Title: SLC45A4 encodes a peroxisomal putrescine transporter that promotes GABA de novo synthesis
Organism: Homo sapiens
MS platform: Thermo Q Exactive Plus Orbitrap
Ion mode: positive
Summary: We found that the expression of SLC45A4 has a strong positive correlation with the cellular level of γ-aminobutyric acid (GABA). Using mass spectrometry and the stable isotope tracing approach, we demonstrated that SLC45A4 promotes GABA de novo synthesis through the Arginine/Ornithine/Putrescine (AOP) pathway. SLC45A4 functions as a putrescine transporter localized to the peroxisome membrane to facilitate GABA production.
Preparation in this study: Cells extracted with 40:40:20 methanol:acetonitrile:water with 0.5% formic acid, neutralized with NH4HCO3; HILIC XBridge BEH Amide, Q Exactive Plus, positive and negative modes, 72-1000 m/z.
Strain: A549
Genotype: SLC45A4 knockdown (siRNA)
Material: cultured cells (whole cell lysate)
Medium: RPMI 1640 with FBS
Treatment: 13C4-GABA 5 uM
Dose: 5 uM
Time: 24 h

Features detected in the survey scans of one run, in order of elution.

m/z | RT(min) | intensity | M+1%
830.949 | 6.62 | 1.6e5 | -
836.009 | 6.62 | 1.4e5 | -
666.982 | 6.62 | 1.3e5 | -
713.507 | 6.62 | 1.3e5 | -
807.489 | 6.62 | 1.3e5 | -
193.130 | 6.62 | 1.2e5 | -
912.953 | 6.62 | 1.2e5 | -
76.480 | 6.62 | 9.1e4 | -
961.462 | 6.63 | 2.7e5 | -
228.991 | 6.63 | 2.7e5 | -
787.957 | 6.63 | 1.6e5 | -
754.509 | 6.63 | 1.3e5 | -
84.045 | 6.63 | 1.1e5 | -
272.006 | 6.63 | 2.8e5 | -
768.437 | 6.63 | 2.2e5 | -
888.989 | 6.63 | 2.1e5 | -
584.941 | 6.63 | 1.6e5 | -
135.003 | 6.63 | 1.5e5 | -
908.981 | 6.63 | 1.5e5 | -
413.007 | 6.63 | 1.3e5 | -
896.999 | 6.63 | 1.2e5 | -
163.132 | 6.63 | 1.2e5 | -
777.967 | 6.64 | 2.7e5 | -
269.138 | 6.64 | 2.2e5 | -
748.003 | 6.64 | 2.1e5 | -
818.969 | 6.64 | 2.1e5 | -
859.970 | 6.64 | 1.8e5 | -
789.947 | 6.64 | 1.6e5 | -
625.942 | 6.64 | 1.3e5 | -
614.465 | 6.64 | 1.2e5 | -
518.013 | 6.64 | 2.4e5 | -
902.920 | 6.64 | 2.3e5 | -
704.979 | 6.64 | 2.1e5 | -
707.945 | 6.64 | 1.9e5 | -
871.948 | 6.64 | 1.6e5 | -
951.961 | 6.64 | 1.3e5 | -
591.995 | 6.64 | 1.2e5 | -
351.210 | 6.64 | 1.1e5 | -
75.053 | 6.64 | 9.7e4 | -
705.955 | 6.65 | 2.1e5 | -
518.989 | 6.65 | 1.9e5 | -
127.086 | 6.65 | 1.4e5 | -
725.488 | 6.65 | 1.2e5 | -
200.184 | 6.65 | 1.1e5 | -
360.179 | 6.65 | 9.0e4 | -
354.008 | 6.65 | 2.6e5 | -
187.076 | 6.65 | 2.4e5 | -
932.443 | 6.65 | 1.8e5 | -
837.000 | 6.65 | 1.5e5 | -
742.964 | 6.65 | 1.4e5 | -
469.448 | 6.65 | 1.2e5 | -
556.992 | 6.65 | 1.2e5 | -
844.984 | 6.65 | 9.4e4 | -
879.460 | 6.66 | 2.5e5 | -
754.998 | 6.66 | 2.4e5 | -
973.443 | 6.66 | 1.7e5 | -
657.017 | 6.66 | 1.7e5 | -
573.462 | 6.66 | 1.3e5 | -
190.002 | 6.66 | 1.3e5 | -
543.941 | 6.66 | 1.2e5 | -
444.983 | 6.66 | 1.1e5 | -
768.938 | 6.66 | 1.0e5 | -
748.946 | 6.66 | 1.6e5 | -
435.986 | 6.66 | 1.6e5 | -
952.937 | 6.66 | 1.5e5 | -
179.063 | 6.66 | 1.2e5 | -
363.955 | 6.66 | 9.3e4 | -
809.438 | 6.67 | 2.6e5 | 86
523.979 | 6.67 | 2.3e5 | -
105.999 | 6.67 | 2.1e5 | -
123.003 | 6.67 | 1.7e5 | -
268.855 | 6.67 | 1.5e5 | -
737.468 | 6.67 | 1.5e5 | -
92.037 | 6.67 | 9.1e4 | -
686.434 | 6.67 | 2.8e5 | -
788.933 | 6.67 | 2.5e5 | -
625.941 | 6.67 | 1.5e5 | -
528.478 | 6.67 | 1.2e5 | -
142.051 | 6.67 | 1.0e5 | -
879.958 | 6.67 | 7.9e4 | -
832.898 | 6.68 | 2.0e5 | -
943.920 | 6.68 | 1.8e5 | -
739.020 | 6.68 | 1.4e5 | -
920.962 | 6.68 | 1.4e5 | -
903.420 | 6.68 | 1.2e5 | -
699.964 | 6.68 | 2.0e5 | -
810.915 | 6.68 | 1.7e5 | -
682.019 | 6.68 | 1.1e5 | -
338.989 | 6.68 | 8.4e4 | -
481.427 | 6.69 | 9.4e4 | -
302.144 | 6.69 | 9.1e4 | -
580.956 | 6.69 | 2.4e5 | -
674.941 | 6.69 | 2.4e5 | -
666.944 | 6.69 | 2.3e5 | -
541.950 | 6.69 | 2.0e5 | -
500.305 | 6.69 | 1.4e5 | -
617.962 | 6.69 | 1.4e5 | -
914.900 | 6.69 | 1.2e5 | -
495.010 | 6.69 | 9.7e4 | -
728.914 | 6.70 | 2.2e5 | -
645.433 | 6.70 | 1.9e5 | -
870.936 | 6.70 | 1.7e5 | -
658.963 | 6.70 | 1.6e5 | -
984.922 | 6.70 | 1.6e5 | -
821.419 | 6.70 | 1.4e5 | -
366.139 | 6.70 | 1.3e5 | -
780.417 | 6.70 | 1.2e5 | -
686.923 | 6.70 | 2.3e5 | -
535.959 | 6.70 | 1.9e5 | -
633.939 | 6.70 | 1.6e5 | -
189.969 | 6.70 | 1.3e5 | -
874.893 | 6.70 | 1.1e5 | -
641.924 | 6.70 | 1.0e5 | -
872.915 | 6.70 | 9.5e4 | -
608.934 | 6.70 | 9.4e4 | -
739.903 | 6.71 | 2.2e5 | -
492.906 | 6.71 | 2.2e5 | -
739.416 | 6.71 | 1.8e5 | -
569.968 | 6.71 | 1.8e5 | -
186.915 | 6.71 | 1.7e5 | -
576.960 | 6.71 | 1.7e5 | -
568.975 | 6.71 | 1.5e5 | -
331.208 | 6.71 | 1.5e5 | -
564.908 | 6.71 | 1.4e5 | -
268.860 | 6.71 | 1.1e5 | -
629.942 | 6.71 | 1.0e5 | -
368.950 | 6.71 | 1.0e5 | -
885.879 | 6.71 | 9.5e4 | -
498.954 | 6.71 | 2.7e5 | -
533.908 | 6.71 | 2.6e5 | -
510.936 | 6.71 | 2.3e5 | -
104.958 | 6.71 | 2.3e5 | -
486.289 | 6.71 | 1.7e5 | -
522.429 | 6.71 | 1.4e5 | -
833.889 | 6.71 | 1.2e5 | -
472.272 | 6.71 | 1.2e5 | -
591.995 | 6.71 | 1.1e5 | -
240.999 | 6.71 | 1.0e5 | -
750.894 | 6.72 | 1.8e5 | -
602.947 | 6.72 | 1.5e5 | -
244.954 | 6.72 | 1.4e5 | -
563.430 | 6.72 | 1.3e5 | -
534.897 | 6.72 | 1.3e5 | -
570.957 | 6.72 | 1.2e5 | -
790.913 | 6.72 | 1.2e5 | -
648.889 | 6.72 | 1.1e5 | -
723.925 | 6.72 | 8.0e4 | -
604.920 | 6.72 | 1.7e5 | -
604.432 | 6.72 | 1.6e5 | -
592.937 | 6.72 | 1.6e5 | -
308.933 | 6.72 | 1.5e5 | -
687.912 | 6.72 | 1.5e5 | -
129.649 | 6.72 | 1.3e5 | -
190.002 | 6.72 | 7.9e4 | -
399.927 | 6.72 | 7.1e4 | -
668.892 | 6.73 | 2.2e5 | -
778.959 | 6.73 | 1.6e5 | -
708.910 | 6.73 | 1.5e5 | -
588.942 | 6.73 | 1.3e5 | -
281.951 | 6.73 | 1.2e5 | -
187.077 | 6.73 | 1.2e5 | -
791.895 | 6.73 | 1.2e5 | -
545.889 | 6.73 | 9.6e4 | -
627.890 | 6.73 | 9.5e4 | -
286.970 | 6.73 | 7.6e4 | -
709.892 | 6.73 | 6.7e4 | -
551.936 | 6.73 | 2.5e5 | -
427.990 | 6.73 | 2.3e5 | -
438.916 | 6.73 | 1.7e5 | -
481.915 | 6.73 | 1.5e5 | -
792.889 | 6.73 | 1.3e5 | -
250.177 | 6.73 | 1.3e5 | -
955.900 | 6.73 | 1.2e5 | -
261.131 | 6.73 | 1.0e5 | -
81.045 | 6.73 | 9.4e4 | -
698.415 | 6.73 | 8.6e4 | -
218.108 | 6.73 | 6.2e4 | -
522.923 | 6.74 | 2.5e5 | -
586.889 | 6.74 | 2.1e5 | -
438.942 | 6.74 | 1.8e5 | -
444.959 | 6.74 | 1.1e5 | -
511.926 | 6.74 | 1.1e5 | -
469.934 | 6.74 | 9.9e4 | -
147.998 | 6.74 | 9.8e4 | -
465.206 | 6.74 | 8.7e4 | -
645.935 | 6.74 | 8.3e4 | -
193.131 | 6.74 | 8.1e4 | -
466.979 | 6.74 | 1.8e5 | -
628.885 | 6.74 | 1.5e5 | -
242.962 | 6.74 | 1.4e5 | -
546.882 | 6.74 | 1.3e5 | -
495.010 | 6.74 | 9.9e4 | -
364.952 | 6.74 | 9.9e4 | -
698.901 | 6.74 | 9.6e4 | -
892.917 | 6.74 | 8.1e4 | -
638.915 | 6.74 | 7.5e4 | -
413.265 | 6.75 | 2.0e5 | -
482.905 | 6.75 | 1.7e5 | -
504.887 | 6.75 | 1.4e5 | -
652.844 | 6.75 | 1.1e5 | -
710.888 | 6.75 | 1.1e5 | -
616.900 | 6.75 | 8.3e4 | -
720.917 | 6.75 | 7.9e4 | -
377.945 | 6.75 | 1.3e5 | -
493.896 | 6.75 | 1.1e5 | -
669.881 | 6.75 | 7.8e4 | -
285.976 | 6.75 | 6.8e4 | -
223.008 | 6.76 | 1.7e5 | -
544.905 | 6.76 | 1.6e5 | -
484.884 | 6.76 | 1.0e5 | -
79.022 | 6.76 | 1.0e5 | -
812.894 | 6.76 | 7.5e4 | -
451.001 | 6.76 | 5.6e4 | -
626.908 | 6.76 | 1.6e5 | -
393.297 | 6.76 | 1.0e5 | -
520.919 | 6.76 | 9.8e4 | -
380.899 | 6.77 | 2.6e5 | -
400.902 | 6.77 | 2.0e5 | -
490.941 | 6.77 | 8.6e4 | -
390.935 | 6.77 | 7.0e4 | -
225.997 | 6.77 | 6.7e4 | -
206.146 | 6.77 | 5.5e4 | -
345.987 | 6.77 | 2.7e5 | -
462.902 | 6.77 | 1.8e5 | -
251.952 | 6.77 | 1.7e5 | -
422.884 | 6.77 | 1.6e5 | -
450.948 | 6.77 | 1.5e5 | -
304.007 | 6.77 | 1.3e5 | -
323.002 | 6.77 | 1.3e5 | -
566.887 | 6.77 | 1.1e5 | -
730.892 | 6.77 | 1.0e5 | -
266.974 | 6.77 | 7.9e4 | -
650.869 | 6.77 | 6.3e4 | -
712.869 | 6.77 | 4.5e4 | -
144.927 | 6.78 | 2.3e5 | -
233.078 | 6.78 | 2.2e5 | -
104.959 | 6.78 | 1.8e5 | -
282.949 | 6.78 | 1.4e5 | -
356.912 | 6.78 | 1.3e5 | -
252.928 | 6.78 | 1.3e5 | -
212.935 | 6.78 | 1.2e5 | -
239.088 | 6.78 | 1.0e5 | -
464.881 | 6.78 | 7.9e4 | -
286.948 | 6.78 | 7.7e4 | -
168.099 | 6.78 | 6.4e4 | -
362.956 | 6.78 | 2.2e5 | -
105.027 | 6.78 | 1.8e5 | -
524.903 | 6.78 | 1.5e5 | -
340.881 | 6.78 | 1.0e5 | -
526.882 | 6.78 | 1.0e5 | -
402.881 | 6.78 | 1.0e5 | -
129.052 | 6.78 | 1.0e5 | -
327.349 | 6.78 | 9.0e4 | -
229.962 | 6.78 | 7.1e4 | -
548.863 | 6.78 | 7.0e4 | -
288.944 | 6.78 | 5.5e4 | -
249.001 | 6.79 | 2.4e5 | -
549.055 | 6.79 | 1.4e5 | -
239.977 | 6.79 | 1.4e5 | -
313.234 | 6.79 | 1.3e5 | -
159.659 | 6.79 | 1.1e5 | -
269.208 | 6.79 | 1.0e5 | -
181.981 | 6.79 | 8.2e4 | -
338.107 | 6.79 | 7.8e4 | -
348.977 | 6.79 | 6.1e4 | -
656.996 | 6.79 | 4.8e4 | -
510.969 | 6.79 | 4.5e4 | -
358.918 | 6.80 | 1.1e5 | -
486.863 | 6.80 | 7.2e4 | -
286.942 | 6.80 | 6.6e4 | -
213.109 | 6.80 | 6.6e4 | -
302.144 | 6.80 | 6.6e4 | -
262.112 | 6.80 | 1.1e5 | -
175.152 | 6.80 | 8.0e4 | -
208.025 | 6.81 | 1.4e5 | -
573.017 | 6.81 | 1.3e5 | -
274.936 | 6.81 | 1.2e5 | -
553.014 | 6.81 | 1.1e5 | -
574.995 | 6.81 | 8.5e4 | -
399.177 | 6.81 | 8.4e4 | -
225.109 | 6.81 | 8.3e4 | -
655.018 | 6.81 | 7.4e4 | -
241.973 | 6.81 | 6.1e4 | -
306.167 | 6.81 | 4.2e4 | -
243.178 | 6.81 | 3.9e4 | -
408.308 | 6.81 | 1.9e5 | 22
165.001 | 6.81 | 1.5e5 | -
140.068 | 6.81 | 1.2e5 | -
551.036 | 6.81 | 1.1e5 | -
145.097 | 6.81 | 8.2e4 | -
289.031 | 6.81 | 7.9e4 | -
216.128 | 6.81 | 6.9e4 | -
414.269 | 6.81 | 6.1e4 | -
183.061 | 6.81 | 5.7e4 | -
384.043 | 6.81 | 5.6e4 | -
142.051 | 6.82 | 2.5e5 | -
491.013 | 6.82 | 1.4e5 | -
492.992 | 6.82 | 7.6e4 | -
178.673 | 6.82 | 6.3e4 | -
176.040 | 6.82 | 6.0e4 | -
343.039 | 6.82 | 5.8e4 | -
289.125 | 6.82 | 5.2e4 | -
494.972 | 6.82 | 9.9e4 | -
432.973 | 6.82 | 9.9e4 | -
469.032 | 6.82 | 9.5e4 | -
554.994 | 6.82 | 8.2e4 | -
471.011 | 6.82 | 7.6e4 | -
576.975 | 6.82 | 5.7e4 | -
566.999 | 6.82 | 5.0e4 | -
478.323 | 6.83 | 2.5e5 | 25
410.990 | 6.83 | 2.1e5 | -
367.000 | 6.83 | 2.0e5 | -
136.048 | 6.83 | 1.8e5 | -
170.032 | 6.83 | 1.2e5 | -
543.038 | 6.83 | 9.6e4 | -
265.111 | 6.83 | 8.0e4 | -
514.975 | 6.83 | 6.5e4 | -
501.101 | 6.83 | 6.3e4 | -
78.956 | 6.83 | 5.8e4 | -
187.094 | 6.83 | 5.0e4 | -
257.135 | 6.83 | 4.8e4 | -
662.935 | 6.83 | 4.1e4 | -
461.035 | 6.83 | 2.5e5 | -
302.040 | 6.83 | 1.4e5 | -
556.972 | 6.83 | 1.0e5 | -
434.951 | 6.83 | 5.6e4 | -
224.053 | 6.83 | 5.2e4 | -
180.067 | 6.84 | 1.1e5 | -
464.307 | 6.84 | 9.5e4 | -
176.029 | 6.84 | 8.0e4 | -
425.041 | 6.84 | 6.8e4 | -
315.002 | 6.84 | 6.3e4 | -
215.110 | 6.84 | 4.5e4 | -
138.044 | 6.84 | 2.3e5 | -
350.969 | 6.84 | 2.1e5 | -
363.055 | 6.84 | 2.0e5 | -
207.028 | 6.84 | 1.1e5 | -
445.057 | 6.84 | 9.3e4 | -
558.951 | 6.84 | 9.3e4 | -
260.030 | 6.84 | 8.0e4 | -
326.001 | 6.84 | 7.5e4 | -
421.077 | 6.84 | 6.7e4 | -
503.080 | 6.84 | 4.3e4 | -
419.098 | 6.85 | 2.2e5 | -
153.991 | 6.85 | 2.1e5 | -
412.969 | 6.85 | 1.4e5 | -
307.005 | 6.85 | 1.2e5 | -
257.099 | 6.85 | 9.5e4 | -
134.019 | 6.85 | 8.3e4 | -
298.033 | 6.85 | 7.4e4 | -
220.046 | 6.85 | 7.3e4 | -
115.619 | 6.85 | 6.8e4 | -
84.081 | 6.85 | 5.2e4 | -
218.025 | 6.85 | 5.2e4 | -
360.323 | 6.85 | 4.4e4 | -
301.034 | 6.85 | 4.2e4 | -
450.291 | 6.85 | 4.2e4 | -
231.084 | 6.85 | 3.9e4 | -
696.984 | 6.85 | 3.6e4 | -
361.056 | 6.85 | 2.5e5 | -
135.016 | 6.85 | 1.2e5 | -
101.116 | 6.85 | 1.1e5 | -
591.021 | 6.85 | 8.9e4 | -
589.041 | 6.85 | 8.1e4 | -
505.059 | 6.85 | 6.1e4 | -
210.164 | 6.85 | 5.4e4 | -
283.050 | 6.85 | 5.3e4 | -
175.180 | 6.85 | 5.2e4 | -
390.987 | 6.85 | 4.6e4 | -
131.082 | 6.85 | 3.7e4 | -
336.089 | 6.85 | 3.7e4 | -
91.775 | 6.86 | 1.4e5 | -
219.031 | 6.86 | 9.3e4 | -
445.039 | 6.86 | 9.2e4 | -
205.068 | 6.86 | 8.1e4 | -
453.146 | 6.86 | 4.6e4 | -
443.059 | 6.86 | 1.5e5 | -
254.086 | 6.86 | 1.0e5 | -
154.047 | 6.86 | 8.9e4 | -
98.097 | 6.86 | 4.9e4 | -
364.057 | 6.86 | 4.8e4 | -
178.027 | 6.86 | 4.5e4 | -
332.182 | 6.86 | 4.2e4 | -
207.159 | 6.86 | 3.8e4 | -
259.955 | 6.86 | 3.6e4 | -
112.087 | 6.86 | 3.3e4 | -
237.994 | 6.86 | 3.2e4 | -
337.022 | 6.87 | 1.3e5 | -
157.170 | 6.87 | 4.1e4 | -
133.074 | 6.88 | 1.2e5 | -
377.088 | 6.88 | 1.2e5 | -
247.140 | 6.88 | 7.9e4 | -
235.993 | 6.88 | 7.8e4 | -
189.073 | 6.88 | 6.3e4 | -
401.049 | 6.88 | 5.7e4 | -
234.995 | 6.88 | 4.8e4 | -
193.131 | 6.88 | 3.8e4 | -
155.015 | 6.88 | 1.3e5 | -
232.999 | 6.88 | 1.2e5 | -
165.138 | 6.88 | 9.6e4 | -
